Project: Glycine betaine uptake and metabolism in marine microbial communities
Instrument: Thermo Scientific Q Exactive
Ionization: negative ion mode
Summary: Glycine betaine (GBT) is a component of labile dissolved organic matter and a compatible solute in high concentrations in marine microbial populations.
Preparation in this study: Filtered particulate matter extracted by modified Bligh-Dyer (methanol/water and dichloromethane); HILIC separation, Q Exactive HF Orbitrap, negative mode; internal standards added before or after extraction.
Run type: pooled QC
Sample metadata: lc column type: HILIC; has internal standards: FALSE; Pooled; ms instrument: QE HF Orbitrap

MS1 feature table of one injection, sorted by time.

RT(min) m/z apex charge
17.10 99.0188 3.8e5 -
17.10 111.0552 3.7e5 -
17.10 76.9867 2.8e5 -
17.10 61.0359 2.5e5 -
17.10 111.0188 2.4e5 -
17.10 146.0714 2.0e5 -
17.10 113.0344 1.8e5 -
17.10 150.0298 1.3e5 -
17.11 72.0078 2.0e5 -
17.11 265.9103 1.5e5 -
17.11 164.0456 1.5e5 -
17.11 214.9333 1.3e5 -
17.11 101.0232 1.1e5 -
17.13 60.9822 8.3e5 -
17.13 101.0343 1.3e5 -
17.13 134.9808 1.1e5 -
17.14 92.0242 9.0e5 -
17.14 82.0398 7.1e5 -
17.14 157.0510 6.3e5 -
17.14 90.0085 5.5e5 -
17.14 107.0239 5.4e5 -
17.14 108.0191 5.3e5 -
17.14 93.0082 4.3e5 -
17.14 149.0459 4.2e5 -
17.14 121.0396 3.7e5 -
17.14 125.0345 3.1e5 -
17.14 202.0729 3.0e5 -
17.14 172.0620 2.6e5 -
17.14 146.0349 2.4e5 -
17.14 166.0613 1.8e5 -
17.14 100.0392 1.7e5 -
17.14 108.0555 1.6e5 -
17.14 134.0713 1.5e5 -
17.14 96.0079 1.5e5 -
17.14 173.0824 1.4e5 -
17.14 135.0552 1.3e5 -
17.14 162.0776 1.2e5 -
17.18 173.0459 2.1e5 -
17.18 139.0502 1.9e5 -
17.18 84.0191 1.6e5 -
17.18 112.9980 1.4e5 -
17.18 174.0664 1.3e5 -
17.19 61.0170 5.7e5 -
17.19 80.0105 1.6e5 -
17.19 245.9136 1.3e5 -
17.21 228.0886 9.0e4 -
17.22 61.0043 3.1e5 -
17.24 222.9145 1.8e5 -
17.24 101.0232 1.2e5 -
17.25 88.0028 1.8e5 -
17.30 165.0185 1.6e5 -
17.30 199.1697 1.1e5 -
17.33 111.0188 1.4e5 -
17.36 61.0269 3.1e5 -
17.36 61.9982 2.0e5 -
17.36 61.0367 1.2e5 -
17.40 61.0098 1.9e5 -
17.40 76.9687 1.1e5 -
17.41 248.9222 1.2e5 -
17.41 232.9237 9.3e4 -
17.43 60.9841 8.4e5 -
17.43 117.0181 1.3e5 -
17.44 60.8696 7.0e5 -
17.44 120.0556 4.5e5 -
17.44 146.0713 1.5e5 -
17.44 119.0240 1.5e5 -
17.44 133.0397 1.5e5 -
17.44 202.0727 1.0e5 -
17.44 116.9333 1.0e5 -
17.47 94.9794 9.0e5 -
17.47 61.0031 2.4e5 -
17.47 227.9122 1.8e5 -
17.47 138.0186 1.8e5 -
17.47 253.9023 1.1e5 -
17.49 68.0129 5.1e5 -
17.49 93.0082 1.9e5 -
17.49 65.9972 1.9e5 -
17.49 94.9918 1.5e5 -
17.49 346.8759 1.1e5 -
17.49 111.0188 1.1e5 -
17.49 138.0662 1.1e5 -
17.49 96.0079 9.9e4 -
17.49 101.0344 8.9e4 -
17.51 65.0133 8.6e5 -
17.51 66.0085 4.0e5 -
17.51 187.0617 1.9e5 -
17.51 173.0824 1.8e5 -
17.51 112.9980 1.4e5 -
17.51 94.0286 1.1e5 -
17.52 244.9035 1.3e5 -
17.58 101.0232 1.1e5 -
17.58 100.0028 1.1e5 -
17.58 203.9285 1.0e5 -
17.60 206.9519 2.3e5 -
17.60 129.0910 1.2e5 -
17.62 117.0184 1.2e5 -
17.62 128.0342 8.1e4 -
17.63 214.0804 2.0e5 -
17.63 228.9317 1.0e5 -
17.65 227.9148 2.5e5 -
